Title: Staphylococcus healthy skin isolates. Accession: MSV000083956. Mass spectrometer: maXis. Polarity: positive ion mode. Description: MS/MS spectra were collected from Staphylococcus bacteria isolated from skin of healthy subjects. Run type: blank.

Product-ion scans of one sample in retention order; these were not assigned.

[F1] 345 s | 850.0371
strong (>30%): 808.000 850.039
medium (5-30%): 227.930 236.948 245.939 247.933 249.897 328.957 391.933 543.992 655.951 675.939 676.970 809.010

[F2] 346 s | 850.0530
strong (>30%): 807.997 850.047
medium (5-30%): 226.900 310.771 369.029 431.840 563.936 563.970 584.003 655.976 675.971 807.861 809.000 810.028

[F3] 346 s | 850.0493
strong (>30%): 808.003 850.051
medium (5-30%): 227.935 319.930 339.943 391.924 431.963 543.959 543.984 640.996 655.982 675.978 808.837 809.013

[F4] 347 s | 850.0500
strong (>30%): 808.001 850.046
medium (5-30%): 236.967 249.902 256.972 451.956 543.959 592.046 655.986 675.934 675.987 676.975 677.988 809.022

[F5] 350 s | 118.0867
strong (>30%): 118.088
medium (5-30%): 118.065
weak (<5%): 118.226

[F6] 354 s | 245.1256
strong (>30%): 245.125
medium (5-30%): 153.053 162.011 185.182 228.015 229.065

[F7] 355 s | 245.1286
strong (>30%): 245.128
medium (5-30%): 120.075 172.122 181.006 191.027 239.072

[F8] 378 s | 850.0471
strong (>30%): 808.005 850.058
medium (5-30%): 245.939 265.986 288.001 339.937 357.952 359.946 471.952 543.945 583.986 675.973 809.002 810.012

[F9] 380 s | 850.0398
strong (>30%): 807.996 809.002
medium (5-30%): 249.933 274.970 299.927 319.935 339.952 563.963 675.913 675.977 807.010 807.901 808.953 810.011

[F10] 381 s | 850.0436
strong (>30%): 808.003 850.047
medium (5-30%): 185.046 238.948 360.924 361.919 451.949 543.955 563.968 636.010 675.970 693.974 808.984 810.026

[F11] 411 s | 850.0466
strong (>30%): 807.995
medium (5-30%): 245.938 248.915 257.955 297.928 431.966 472.948 543.994 675.955 676.001 695.969 807.905 809.002 850.052

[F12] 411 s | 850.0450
strong (>30%): 807.989 850.045
medium (5-30%): 200.945 228.898 297.880 330.981 348.977 431.945 531.940 543.963 655.951 676.006 808.902 809.009

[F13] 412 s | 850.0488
strong (>30%): 808.007 808.999 850.039
medium (5-30%): 213.031 214.135 228.904 299.907 319.946 348.973 523.924 543.960 563.980 675.909 807.918

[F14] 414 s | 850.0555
strong (>30%): 807.999
medium (5-30%): 225.932 238.952 246.921 258.967 319.934 359.948 540.936 563.977 675.977 676.963 808.944 809.003 850.053

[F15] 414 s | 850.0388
strong (>30%): 808.002
medium (5-30%): 173.993 237.985 279.017 382.932 451.945 675.927 675.977 678.949 807.860 808.937 809.013 809.997 850.037

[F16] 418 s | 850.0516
strong (>30%): 808.007 850.052
medium (5-30%): 203.988 238.948 359.927 411.927 523.931 563.972 583.927 675.970 808.146 808.995 809.025 809.992

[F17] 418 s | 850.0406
strong (>30%): 808.001 809.005
medium (5-30%): 230.925 239.093 319.918 411.942 431.944 451.958 543.964 564.966 655.972 675.989 807.855 807.926

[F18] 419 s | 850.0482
strong (>30%): 807.993 850.044
medium (5-30%): 236.959 319.937 431.937 445.017 453.112 523.933 635.953 675.979 807.702 807.915 808.940 808.990

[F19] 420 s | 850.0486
strong (>30%): 807.998 850.047
medium (5-30%): 245.924 254.970 271.940 380.021 451.974 543.977 563.981 675.966 676.015 808.310 809.000 810.011

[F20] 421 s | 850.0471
strong (>30%): 807.999 850.048
medium (5-30%): 187.098 299.921 328.971 352.991 480.949 523.961 543.955 635.948 655.987 675.981 808.972 809.012

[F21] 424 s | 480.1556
strong (>30%): 207.033 223.068 224.059 225.045 297.075 298.081 299.060
medium (5-30%): 167.051 281.027 283.029 285.017 300.062 301.061 373.097

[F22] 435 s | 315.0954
strong (>30%): 283.030 299.042 299.068 300.030 300.061 301.049
medium (5-30%): 210.997 225.038 249.932 249.958 265.003 267.005 302.057 313.278

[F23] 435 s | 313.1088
strong (>30%): 299.063
medium (5-30%): 124.118 164.091 191.006 225.041 281.059 283.028 300.066 301.059 311.222 311.257
weak (<5%): 299.103 304.298

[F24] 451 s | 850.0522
strong (>30%): 807.920 807.995 850.053
medium (5-30%): 248.918 267.011 299.926 374.732 563.967 675.967 695.976 807.848 809.021 809.069 809.853

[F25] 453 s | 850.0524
strong (>30%): 807.993 809.002
medium (5-30%): 243.935 247.932 297.926 322.936 391.915 451.954 471.969 515.978 573.164 675.914 675.990 807.846

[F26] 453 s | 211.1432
strong (>30%): 211.140
medium (5-30%): 87.089 154.074 193.078

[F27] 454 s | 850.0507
strong (>30%): 808.005
medium (5-30%): 299.172 411.931 431.959 431.984 439.977 451.957 471.958 551.867 581.893 655.991 679.029 695.960 809.012

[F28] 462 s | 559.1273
strong (>30%): 559.129
medium (5-30%): 223.068 226.046 227.044 298.091 301.054 357.073 371.087 373.095 374.093 375.088
weak (<5%): 224.042 265.099 299.091

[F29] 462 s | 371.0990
strong (>30%): 285.003 355.064 356.066 357.074
medium (5-30%): 170.994 196.967 266.998 267.994 289.013 299.056 302.032 303.022 306.032 371.104

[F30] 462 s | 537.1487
strong (>30%): 223.064 355.067 371.101
medium (5-30%): 225.038 226.037 266.998 268.998 285.004 297.073 299.062 355.034 372.097 373.083 374.125
